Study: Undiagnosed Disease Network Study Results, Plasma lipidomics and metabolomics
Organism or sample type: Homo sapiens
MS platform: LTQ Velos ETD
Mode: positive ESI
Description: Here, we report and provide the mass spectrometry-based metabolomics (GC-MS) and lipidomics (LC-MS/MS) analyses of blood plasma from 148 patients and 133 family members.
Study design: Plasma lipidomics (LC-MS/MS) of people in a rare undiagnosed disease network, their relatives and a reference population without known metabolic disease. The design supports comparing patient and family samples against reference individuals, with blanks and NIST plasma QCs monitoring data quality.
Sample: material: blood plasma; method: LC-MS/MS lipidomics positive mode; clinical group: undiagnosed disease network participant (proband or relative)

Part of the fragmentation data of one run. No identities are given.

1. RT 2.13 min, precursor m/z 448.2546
high (above 33% of base peak): [318.2590	431.2607]
mid (8-33%): [97.0331	99.1112	109.1410	113.1028	115.1273	123.0964	141.1561	155.1118	157.1334	169.0641	187.1266	204.1115	371.3001	381.2890	385.3212	388.2255	403.2714	413.2522	430.2900]
low (below 8%): [397.2540]

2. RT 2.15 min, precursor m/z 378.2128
high (above 33% of base peak): [99.0802	332.0403	333.0126	360.1940	361.2012]
mid (8-33%): [97.1284	111.0824	113.0829	115.1114	123.1489	141.1117	157.0958	248.1974	343.2763]
low (below 8%): [85.0858	109.0117	151.1826	171.1571	304.1498	315.1714	318.2564	327.3075]

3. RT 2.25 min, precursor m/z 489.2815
high (above 33% of base peak): [471.3449	472.2680	480.7193	489.2796]
mid (8-33%): [359.2575	429.2042	454.2723]
low (below 8%): [123.1339	169.0829	255.2050	283.1683	391.1114	401.3725	412.3273	413.3678	426.3079	431.3344	443.3024	444.2992	445.3245	453.3057	461.3085]

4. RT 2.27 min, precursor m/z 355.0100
high (above 33% of base peak): [309.0280	337.1270]
mid (8-33%): [123.0119	209.1443	239.0746	267.0910	293.0622	295.1727	297.1705	319.2252	323.0748	336.3666]
low (below 8%): [183.0211	195.1001	223.1234	224.9013	247.0946	253.1610	255.1568	277.3304	291.2429	310.9851]

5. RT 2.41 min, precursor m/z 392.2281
high (above 33% of base peak): [374.2659	375.2154	392.2224]
mid (8-33%): [97.0773	98.9735	111.0582	113.0377	115.0858	156.9929	171.0901	329.1971	337.1360	357.1668	373.2226]
low (below 8%): [101.0451	123.0856	125.0651	141.0301	149.0298	169.0869	332.3606	346.2857]

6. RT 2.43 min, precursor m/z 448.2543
high (above 33% of base peak): [318.1182	430.3421	431.2014]
mid (8-33%): [99.0109	109.0183	111.1112	113.1081	115.0627	123.0742	127.0507	141.0207	157.0966	169.0962	204.0812	371.2569	412.2749	413.3005]
low (below 8%): [101.0721	125.0896	183.1898	187.1027	397.2447]

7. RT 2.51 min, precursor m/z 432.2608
high (above 33% of base peak): [415.2398]
mid (8-33%): [414.4104	432.2656]
low (below 8%): [99.1338	111.0498	113.0450	123.1421	127.1517	157.0842	302.2596	355.1075	381.2365	397.1162	413.7155]

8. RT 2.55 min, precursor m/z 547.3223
high (above 33% of base peak): [417.2079	487.1815	529.1944	530.2715]
mid (8-33%): [269.2188	329.2025	341.1932	343.2945	357.2480	359.2505	373.2954	433.2777	459.3419	465.2086	473.3111	489.4037	501.4100	503.3072	511.3445	512.3868	515.3727	536.3723]

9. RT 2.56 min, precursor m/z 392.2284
high (above 33% of base peak): [357.2150	374.2110	375.1983]
mid (8-33%): [97.0336	99.0329	113.0849	115.0936	123.0731	157.0540	219.1815	262.1973	279.1899	305.2429	310.1781	332.2672	333.2677	334.2602	341.1707	347.2972	356.3088	384.3209]
low (below 8%): [331.0648]

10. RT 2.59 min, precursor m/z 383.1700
high (above 33% of base peak): [123.0334	137.0772	253.1075	295.1691	301.0872	323.1407	365.2100]
mid (8-33%): [151.0645	164.1718	179.1615	181.1493	195.0913	209.0821	211.1681	237.1291	251.1875	265.1270	267.1147	269.0812	309.1441	325.2662	347.3617]

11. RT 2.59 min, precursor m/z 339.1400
high (above 33% of base peak): [123.0418	175.0345	209.0788	251.1258	256.9651	279.1207]
mid (8-33%): [121.0624	137.0574	165.0523	180.9786	181.0843	191.1052	193.0840	223.0945	225.0735	235.1313	251.0897	257.0741	265.1049	267.1209	274.9750	321.1322]

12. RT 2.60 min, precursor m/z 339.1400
high (above 33% of base peak): [209.0719	251.1743	257.0283	279.0776	321.1942]
mid (8-33%): [123.0042	137.0193	181.0284	193.1680	195.1323	207.0621	221.1394	223.0900	225.1616	235.0806	237.2094	239.0836	265.0744	267.1024	281.1687	293.2449	303.2992]

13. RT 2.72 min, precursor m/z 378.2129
high (above 33% of base peak): [97.0647	99.0439	101.0584	113.0605	115.0754	117.0000	128.9534	141.0905	180.0938	290.2531	319.1660	358.2096	360.2544]

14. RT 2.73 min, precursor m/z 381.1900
high (above 33% of base peak): [193.1623	209.0544	223.0698	251.0786	267.0942	281.1706	293.1350	299.0588	321.1695	363.1713]
mid (8-33%): [123.0825	137.0012	179.0633	195.0827	217.1056	233.1375	235.0952	237.1014	279.1778	307.1188	323.2022	335.1826]

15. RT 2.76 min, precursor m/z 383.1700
high (above 33% of base peak): [123.0280	137.0398	253.1425	295.1176	301.1312	309.1972	323.1388	365.1463]
mid (8-33%): [121.1308	164.0615	179.0760	181.1116	193.1735	195.1585	209.0738	237.1157	251.1648	267.2607	269.2146	281.1724	311.1001	337.2709]

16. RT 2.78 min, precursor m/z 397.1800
high (above 33% of base peak): [123.0417	137.0575	207.0997	209.0788	237.1102	267.1208	283.1154]
mid (8-33%): [121.0628	164.9299	181.0838	193.0841	195.0993	223.0946	233.0398	233.0766	251.1254	309.1312	309.1682	315.1187	315.1903	323.1482	337.1626]

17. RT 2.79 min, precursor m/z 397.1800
high (above 33% of base peak): [209.0596	267.0929	309.1344	315.0494	337.1479	379.1329]
mid (8-33%): [123.0960	136.9678	181.0731	193.1479	207.0447	225.1803	237.0713	239.0879	251.1717	253.1602	265.0782	283.0871	297.0163	323.1417	325.1488	339.0992]

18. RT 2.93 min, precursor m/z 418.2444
high (above 33% of base peak): [401.3220	402.2733]
mid (8-33%): [275.1847	305.3019	331.3464	359.3083	361.2671	373.4201	383.3374	384.2147]
low (below 8%): [137.1480	157.1249	165.1971	265.2592	279.1465	289.2106	319.2145	321.1912	345.1512	356.3323	374.1975	375.1537]

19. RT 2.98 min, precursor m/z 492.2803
high (above 33% of base peak): [474.3852	475.2427	492.2870]
mid (8-33%): [113.0650	123.1306	157.0637	362.2318	432.2907	457.3155	473.6516]
low (below 8%): [111.0709	115.0993	125.1499	139.1066	141.0611	248.2560	319.1768	404.3568	415.3484	429.4047	441.3282	456.4776]

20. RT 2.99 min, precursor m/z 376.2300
high (above 33% of base peak): [99.0531	157.0387	341.2284	359.1755]
mid (8-33%): [97.1248	113.0745	358.3725]
low (below 8%): [95.1278	101.1331	111.1088	115.1036	123.1238	125.1568	141.0634	229.1556	246.2820	299.1954	313.3771	316.2133	317.2913	325.2350	331.1609]

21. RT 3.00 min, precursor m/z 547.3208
high (above 33% of base peak): [529.1980	530.1746]
mid (8-33%): [417.2893	449.1103	459.4505	487.2246	489.3378	511.2803	512.3601	536.1091]
low (below 8%): [255.1907	303.1906	343.2008	359.1579	362.2664	401.4490	443.2546	470.3174	473.2398	488.3456	503.2810	538.5067]

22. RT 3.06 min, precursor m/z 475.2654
high (above 33% of base peak): [459.2970]
mid (8-33%): [123.1071	346.2479	399.2564	441.2271	458.3848]
low (below 8%): [111.1199	113.0478	115.1486	139.1858	141.1196	157.1337	181.2105	215.0872	243.1810	303.2968	401.2104	413.3395	416.4431	423.2154	431.3578	457.4607]

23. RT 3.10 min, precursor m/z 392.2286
high (above 33% of base peak): [374.2619	375.1513	392.2230]
mid (8-33%): [97.0534	99.0275	109.1276	111.1090	112.9797	123.1127	127.1308	157.1116	171.0886	262.2001	280.2479	329.0461	337.0334	341.1869	356.3431	357.1659	373.3680]
low (below 8%): [168.9933	332.3108]

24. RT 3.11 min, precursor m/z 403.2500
high (above 33% of base peak): [385.1433	386.1601]
mid (8-33%): [123.0681	197.0746	255.1725	271.2002	283.2056	326.2375	329.1736	343.0750	357.0978	359.2071	367.3029	368.1669]
low (below 8%): [137.1677	165.1136	273.2455	287.3407	315.1092	330.1522	345.2870	361.2234]

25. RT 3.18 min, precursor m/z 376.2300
high (above 33% of base peak): [157.0429	341.2235	359.2090]
mid (8-33%): [99.0610	113.1525	141.1602	358.3555]
low (below 8%): [95.0996	109.1265	111.0589	115.0875	123.0848	169.1147	171.1479	215.1368	246.2645	299.1200	301.1573	313.1595	316.2448	331.2875	357.3756]

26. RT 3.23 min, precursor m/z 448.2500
high (above 33% of base peak): [431.2215]
mid (8-33%): [99.0276	109.0780	113.1244	115.1043	123.1146	157.0705	169.0757	318.1999	371.2621	413.2226	430.3801]
low (below 8%): [111.0580	125.0996	141.0611	171.1427	204.1506	381.3115	385.3433	388.2872	403.2547	429.6816]

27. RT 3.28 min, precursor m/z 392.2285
high (above 33% of base peak): [374.2255	375.1634	392.2278]
mid (8-33%): [97.0883	99.1053	100.9575	113.0331	115.0125	157.0363	280.1768	329.2981	341.2465	356.4104	357.1938]
low (below 8%): [109.0719	111.0764	123.1175	131.0943	171.1252	315.1373	332.2902	346.2743]

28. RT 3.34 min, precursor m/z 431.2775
high (above 33% of base peak): [415.2253]
mid (8-33%): [397.2656	414.4207]
low (below 8%): [97.0547	99.0271	111.1008	113.0514	123.1334	127.0925	137.0391	153.0558	157.1330	167.1969	169.1586	171.0951	302.1463	355.2556	365.3716	369.2850	372.3857	381.2610	387.2089]

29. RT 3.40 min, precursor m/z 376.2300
high (above 33% of base peak): [157.1358	341.2029	359.1860]
mid (8-33%): [97.0390	99.0906	169.1722	331.3083	358.3468]
low (below 8%): [101.1183	111.0499	115.0732	123.0726	125.1265	141.0219	171.0598	183.2294	246.2770	299.1069	301.2120	313.2933	316.2641	340.2761]

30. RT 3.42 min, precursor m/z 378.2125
high (above 33% of base peak): [99.0625	111.1128	114.9899	157.1881	248.2150	360.2640	361.2776]
mid (8-33%): [95.0420	113.0468	117.0780	123.0950	131.1488	137.1314	141.1523	159.1421	169.1024	171.1758	220.2665	231.2403	318.2263	332.3846	343.2728]
